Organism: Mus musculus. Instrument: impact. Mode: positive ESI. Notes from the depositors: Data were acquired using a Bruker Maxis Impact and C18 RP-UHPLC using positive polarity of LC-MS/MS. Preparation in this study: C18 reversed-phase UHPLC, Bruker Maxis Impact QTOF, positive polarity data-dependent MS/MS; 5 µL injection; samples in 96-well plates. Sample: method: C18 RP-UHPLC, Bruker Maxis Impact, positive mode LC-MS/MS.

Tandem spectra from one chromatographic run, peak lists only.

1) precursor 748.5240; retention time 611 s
# m/z (Th)|I(rel)
748.5197|999
749.0213|636

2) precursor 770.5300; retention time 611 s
# m/z (Th)|I(rel)
157.1246|39
770.5306|999

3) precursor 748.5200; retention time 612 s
# m/z (Th)|I(rel)
99.0833|11
157.1238|36
206.1458|10
727.4965|11
748.5192|999

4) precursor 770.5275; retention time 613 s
# m/z (Th)|I(rel)
157.1267|53
730.2366|47
770.5278|999

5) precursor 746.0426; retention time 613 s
# m/z (Th)|I(rel)
157.1225|999
206.1422|269
371.2420|351
742.5208|578
743.0206|563
743.5242|450
744.1555|276

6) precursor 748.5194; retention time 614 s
# m/z (Th)|I(rel)
115.0776|6
157.1245|17
206.1425|6
215.1685|7
295.1898|5
727.4979|5
748.5181|999

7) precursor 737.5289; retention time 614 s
# m/z (Th)|I(rel)
81.0349|59
99.0835|187
115.0777|62
117.0934|56
157.1249|999
158.1271|132
159.1393|43
175.1314|44
177.1228|71
206.1437|73
215.1656|166
233.1794|64
255.1571|45
273.2038|63
295.1915|61
313.2095|59
353.2356|98
371.2421|147
429.2861|197
430.2950|55
469.3197|85
487.3291|129
488.3458|45
527.3592|43
603.4154|45
717.4741|48

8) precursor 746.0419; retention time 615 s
# m/z (Th)|I(rel)
99.0835|316
157.1229|999
158.1250|274
177.1225|166
215.1641|270
273.2127|198
353.2376|252
742.5075|258
743.0221|467
743.5164|254

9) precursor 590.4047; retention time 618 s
# m/z (Th)|I(rel)
587.5541|52
590.4036|999

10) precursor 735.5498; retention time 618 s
# m/z (Th)|I(rel)
81.0361|53
99.0822|215
115.0769|168
117.0931|65
157.1246|999
158.1258|83
175.1353|88
215.1644|226
233.1732|67
235.1627|53
255.1612|52
295.1906|114
302.2948|62
313.2036|77
353.2374|59
371.2464|197
411.2806|86
429.2851|159
469.3177|49
487.3271|145
527.3571|93
545.3673|144
661.4540|55
717.4836|66
733.4865|51
734.0196|47

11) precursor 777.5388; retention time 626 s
# m/z (Th)|I(rel)
157.1236|26
177.1240|19
777.5404|999

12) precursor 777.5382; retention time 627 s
# m/z (Th)|I(rel)
99.0812|12
157.1260|36
206.1402|17
215.1654|15
235.1631|15
429.2834|11
777.5383|999

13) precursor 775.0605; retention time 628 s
# m/z (Th)|I(rel)
157.1236|999
158.1283|234
772.0371|254

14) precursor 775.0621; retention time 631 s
# m/z (Th)|I(rel)
157.1253|999
177.1193|226
206.1427|380
215.1683|360
235.1633|229
771.5433|244

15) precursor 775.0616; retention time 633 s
# m/z (Th)|I(rel)
157.1253|999

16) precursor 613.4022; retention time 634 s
# m/z (Th)|I(rel)
174.0714|91
203.0954|63
609.4283|53
609.7492|363
610.0858|999
610.3493|67
610.4196|524
610.7531|163
611.0904|68

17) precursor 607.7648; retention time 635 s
# m/z (Th)|I(rel)
154.0549|658
203.0959|566
447.2923|512
467.8133|585
605.4271|999

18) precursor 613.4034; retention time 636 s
# m/z (Th)|I(rel)
174.0736|103
175.0729|68
203.0932|141
209.0328|58
365.1496|65
609.4221|106
609.7521|202
610.0859|999
610.4211|638
610.7645|188
611.0815|75

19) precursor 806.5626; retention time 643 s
# m/z (Th)|I(rel)
99.0836|34
157.1245|59
806.5600|999

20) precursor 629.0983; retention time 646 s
# m/z (Th)|I(rel)
115.9660|49
247.0491|38
313.2021|42
629.0998|999

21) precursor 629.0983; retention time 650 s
# m/z (Th)|I(rel)
115.9665|36
117.0964|19
174.0737|17
203.0952|30
204.0922|27
233.1811|16
247.0510|14
249.0664|24
307.1118|17
313.2014|12
380.2483|12
389.2578|20
409.2711|14
438.2946|12
447.3031|12
467.3193|18
496.3363|12
505.3367|21
563.3871|12
629.0989|999

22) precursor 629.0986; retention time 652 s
# m/z (Th)|I(rel)
117.0926|13
174.0746|28
175.0735|19
175.1361|15
203.0955|24
249.0656|19
389.2520|13
409.2695|20
447.2952|20
505.3365|16
525.8436|13
563.3876|16
603.9141|12
612.9149|15
621.4223|32
622.4313|15
629.0986|999

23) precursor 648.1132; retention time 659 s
# m/z (Th)|I(rel)
647.4384|148
647.7707|150
648.1099|999
648.4459|969

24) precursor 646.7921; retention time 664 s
# m/z (Th)|I(rel)
115.9651|999
157.1058|674
157.1238|619
331.2088|596
389.2600|674
409.2706|983

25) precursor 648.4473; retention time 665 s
# m/z (Th)|I(rel)
115.9659|20
117.0928|37
174.0747|28
181.0927|13
215.1490|12
331.2074|12
438.2893|22
447.2947|21
496.3316|14
505.3475|17
621.4232|15
648.4464|999

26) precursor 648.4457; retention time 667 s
# m/z (Th)|I(rel)
115.9666|14
117.0960|18
117.9603|18
133.9767|15
174.0747|23
175.1365|15
203.0936|18
232.1171|11
331.2145|11
380.2518|12
389.2556|17
447.3005|16
505.3498|19
563.3831|18
621.4197|33
648.4467|999

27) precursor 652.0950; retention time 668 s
# m/z (Th)|I(rel)
115.9654|53
117.9611|40
174.0742|51
203.0944|41
204.0906|48
209.0353|41
232.1129|30
247.0491|32
249.0632|46
307.0883|37
423.1939|31
539.2794|31
563.3811|32
648.1102|90
648.4464|357
648.7806|999
648.9243|33
649.0214|32
649.1143|737
649.4475|291
649.7817|57

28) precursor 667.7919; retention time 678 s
# m/z (Th)|I(rel)
115.0759|34
115.9656|63
117.0969|34
174.0727|42
667.7927|999

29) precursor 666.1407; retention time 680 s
# m/z (Th)|I(rel)
115.9645|999
117.0930|561
175.1348|542
389.2503|549
429.2801|493
496.3369|537

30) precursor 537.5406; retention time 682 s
# m/z (Th)|I(rel)
115.9663|63
117.9622|19
119.9581|17
133.9741|25
280.8743|24
281.2988|125
282.2812|999
282.3358|22
283.2854|193
284.2881|44
285.8206|18
299.3086|157
300.3161|38
318.7928|93
319.8010|27
336.8060|109
354.8125|19
363.7967|62
381.8013|119
397.7990|17
408.7892|71
415.8065|32
426.8025|116
444.8074|25
453.7848|28
471.8026|31
489.8154|30
537.5400|23
